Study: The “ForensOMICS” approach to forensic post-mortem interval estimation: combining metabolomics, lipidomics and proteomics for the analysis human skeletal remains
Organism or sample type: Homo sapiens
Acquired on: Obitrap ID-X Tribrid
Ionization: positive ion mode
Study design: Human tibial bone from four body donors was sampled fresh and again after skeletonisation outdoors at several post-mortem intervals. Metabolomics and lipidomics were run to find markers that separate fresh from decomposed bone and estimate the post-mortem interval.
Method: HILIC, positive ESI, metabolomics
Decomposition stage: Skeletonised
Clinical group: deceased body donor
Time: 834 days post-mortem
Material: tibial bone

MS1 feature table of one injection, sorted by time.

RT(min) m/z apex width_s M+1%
2.61 103.9551 1.1e5 4 -
2.61 427.2176 9.9e4 3 -
2.61 140.0701 8.5e4 5 -
2.61 215.1020 8.3e4 3 -
2.61 253.1540 8.0e4 2 -
2.61 185.1278 7.6e4 8 -
2.61 156.0650 6.9e4 2 -
2.61 342.2015 6.7e4 3 -
2.62 172.0963 2.2e5 4 -
2.62 169.0966 1.9e5 4 -
2.62 272.2576 1.3e5 3 -
2.62 456.2444 1.2e5 5 -
2.62 267.1695 8.7e4 4 -
2.62 270.1805 8.0e4 3 -
2.62 364.1851 7.5e4 6 -
2.62 266.1108 7.3e4 3 -
2.62 397.2440 5.5e4 3 -
2.62 440.2494 5.5e4 4 -
2.63 284.2058 3.1e5 4 -
2.63 308.1208 2.3e5 3 -
2.63 333.2525 2.1e5 3 -
2.63 357.3467 2.0e5 3 -
2.63 328.2320 2.0e5 5 -
2.63 317.2577 1.9e5 3 -
2.63 409.1829 1.9e5 5 -
2.63 453.2089 1.8e5 4 -
2.63 213.1227 1.8e5 6 -
2.63 243.1330 1.7e5 7 -
2.63 365.1566 1.7e5 6 -
2.63 141.0653 1.7e5 3 -
2.63 459.2792 1.5e5 3 -
2.63 298.1751 1.5e5 7 -
2.63 155.0810 1.4e5 3 -
2.63 793.4791 1.3e5 5 -
2.63 306.2418 1.3e5 4 -
2.63 167.0810 1.2e5 5 -
2.63 284.1232 1.1e5 5 -
2.63 541.2618 1.1e5 5 -
2.63 460.3110 1.1e5 4 -
2.63 278.1472 1.1e5 4 -
2.63 177.1017 1.1e5 4 -
2.63 356.3517 1.1e5 3 -
2.63 238.1428 1.0e5 3 -
2.63 171.1122 1.0e5 6 -
2.63 400.2544 9.9e4 6 -
2.63 366.1623 9.7e4 5 -
2.63 422.2022 9.5e4 3 -
2.63 312.1196 9.2e4 3 -
2.63 240.1335 8.6e4 3 -
2.63 318.2993 8.0e4 3 -
2.63 526.2883 7.6e4 4 -
2.63 280.1644 6.3e4 2 -
2.63 181.0965 5.9e4 2 -
2.64 256.1745 3.1e5 3 -
2.64 233.0778 1.6e5 3 -
2.64 111.0549 1.5e5 4 -
2.64 371.1923 1.4e5 6 -
2.64 497.2349 1.2e5 3 -
2.64 107.0699 9.1e4 3 -
2.64 157.0966 8.9e4 4 -
2.64 337.1845 8.8e4 4 -
2.64 328.1491 8.5e4 15 -
2.64 152.0701 8.0e4 8 -
2.64 259.1279 7.5e4 3 -
2.65 115.0861 2.8e5 3 -
2.65 310.1251 1.7e5 7 -
2.65 329.0040 1.4e5 71 -
2.65 363.1637 1.4e5 6 -
2.65 254.1127 1.4e5 8 -
2.65 339.1652 1.4e5 5 -
2.65 329.3152 1.1e5 3 -
2.65 809.4942 1.0e5 6 -
2.65 339.2018 7.7e4 6 -
2.66 525.2865 2.7e5 5 -
2.66 372.2589 1.5e5 5 -
2.66 129.1018 1.3e5 4 -
2.66 139.0861 1.1e5 15 -
2.66 212.1274 6.5e4 6 -
2.67 826.5187 3.5e5 4 94
2.67 146.0595 3.4e5 3 -
2.67 379.2484 3.3e5 3 43
2.67 290.2680 3.2e5 3 -
2.67 392.7481 3.2e5 3 44
2.67 274.2731 2.7e5 3 -
2.67 370.7351 2.4e5 3 -
2.67 143.0810 2.0e5 5 -
2.67 141.1017 1.6e5 3 -
2.67 818.0057 1.3e5 5 145
2.67 316.1856 1.3e5 5 -
2.67 301.1861 1.3e5 2 -
2.67 580.4280 1.1e5 3 -
2.67 166.0857 9.3e4 7 -
2.67 281.2214 8.9e4 3 -
2.67 749.0361 8.2e4 5 -
2.67 562.3420 7.1e4 7 -
2.67 349.1479 7.1e4 8 -
2.67 583.4085 6.9e4 7 -
2.67 198.1230 6.3e4 6 -
2.68 311.1681 3.0e5 3 -
2.68 916.5650 2.8e5 3 52
2.68 414.7612 2.6e5 2 -
2.68 264.1949 2.5e5 3 -
2.68 810.9979 2.2e5 7 85
2.68 229.1538 1.9e5 5 -
2.68 468.3029 1.7e5 4 -
2.68 602.4418 1.6e5 5 -
2.68 436.7738 1.5e5 3 -
2.68 298.1387 1.5e5 7 -
2.68 300.2159 1.2e5 4 -
2.68 323.1694 9.6e4 6 -
2.68 558.4158 9.5e4 18 -
2.68 682.9968 9.2e4 17 -
2.68 902.1233 9.1e4 12 -
2.68 861.6674 9.1e4 27 -
2.68 337.1477 8.1e4 6 -
2.68 539.0476 8.1e4 21 -
2.68 446.1999 7.5e4 3 -
2.68 393.1745 6.9e4 5 -
2.68 469.3597 5.8e4 2 -
2.68 506.3909 5.5e4 8 -
2.69 424.2185 1.6e5 7 -
2.69 186.1483 1.2e5 3 -
2.69 191.0807 7.3e4 3 -
2.70 226.1178 8.5e4 4 -
2.70 189.0516 6.9e4 2 -
2.70 265.1151 5.6e4 3 -
2.71 182.1897 2.7e5 3 -
2.71 443.3582 2.7e5 3 -
2.71 242.1490 2.2e5 4 -
2.71 144.0650 2.1e5 4 -
2.71 252.1310 1.7e5 7 -
2.71 553.7235 1.7e5 4 -
2.71 430.3268 1.7e5 3 -
2.71 960.5914 1.6e5 5 77
2.71 802.9855 1.6e5 4 62
2.71 189.1979 1.5e5 2 -
2.71 461.3575 1.4e5 3 -
2.71 621.7678 1.2e5 5 -
2.71 185.0914 1.2e5 18 -
2.71 560.3256 1.1e5 3 -
2.71 812.0003 1.1e5 6 -
2.71 483.8769 1.1e5 5 -
2.71 159.0759 1.1e5 3 -
2.71 524.7071 1.0e5 9 -
2.71 470.3672 1.0e5 3 -
2.71 843.5808 1.0e5 6 -
2.71 174.1119 9.9e4 6 -
2.71 850.6434 9.8e4 3 -
2.71 865.5916 9.4e4 6 -
2.71 817.6413 9.0e4 11 -
2.71 905.6929 9.0e4 15 -
2.71 771.0488 8.9e4 9 -
2.71 901.6221 8.6e4 9 -
2.71 596.5076 8.3e4 18 -
2.71 248.0997 8.3e4 3 -
2.71 188.9304 8.2e4 3 -
2.71 468.3882 8.2e4 11 -
2.71 458.7864 8.1e4 2 -
2.71 208.0632 7.1e4 3 -
2.71 309.2259 6.8e4 15 -
2.71 130.1632 6.6e4 5 -
2.71 110.0596 6.5e4 5 -
2.71 612.4223 6.2e4 3 -
2.71 195.0743 5.1e4 3 -
2.72 211.0682 2.3e5 3 -
2.72 309.1546 1.1e5 5 -
2.72 172.0598 9.5e4 3 -
2.72 149.0228 8.9e4 15 -
2.73 189.0862 8.0e4 4 -
2.73 187.4743 6.0e4 3 -
2.73 288.1432 2.2e5 5 -
2.73 155.1537 1.6e5 3 -
2.73 239.1382 1.5e5 4 -
2.73 198.1271 1.1e5 6 -
2.73 182.0917 7.9e4 4 -
2.73 821.5674 7.5e4 14 -
2.73 114.0546 5.9e4 3 -
2.74 212.1175 8.2e4 3 -
2.74 412.2183 6.2e4 12 -
2.75 123.0548 2.3e5 3 -
2.75 349.2479 1.6e5 3 -
2.75 286.1751 1.3e5 6 -
2.75 272.2574 1.0e5 4 -
2.75 225.0862 8.9e4 5 -
2.75 949.7197 8.0e4 23 -
2.75 330.1649 6.3e4 3 -
2.75 442.2288 6.0e4 3 -
2.76 250.1793 1.9e5 5 -
2.76 257.1487 1.8e5 6 -
2.76 170.9693 9.9e4 5 -
2.76 885.5467 7.0e4 6 -
2.76 150.1272 6.2e4 6 -
2.76 598.0841 5.3e4 5 -
2.77 778.5450 8.1e4 11 -
2.77 166.1221 8.1e4 5 -
2.77 680.4769 6.5e4 8 -
2.77 274.1177 6.3e4 3 -
2.78 173.0915 3.2e5 4 -
2.78 199.1071 2.3e5 6 -
2.78 252.1586 1.7e5 4 -
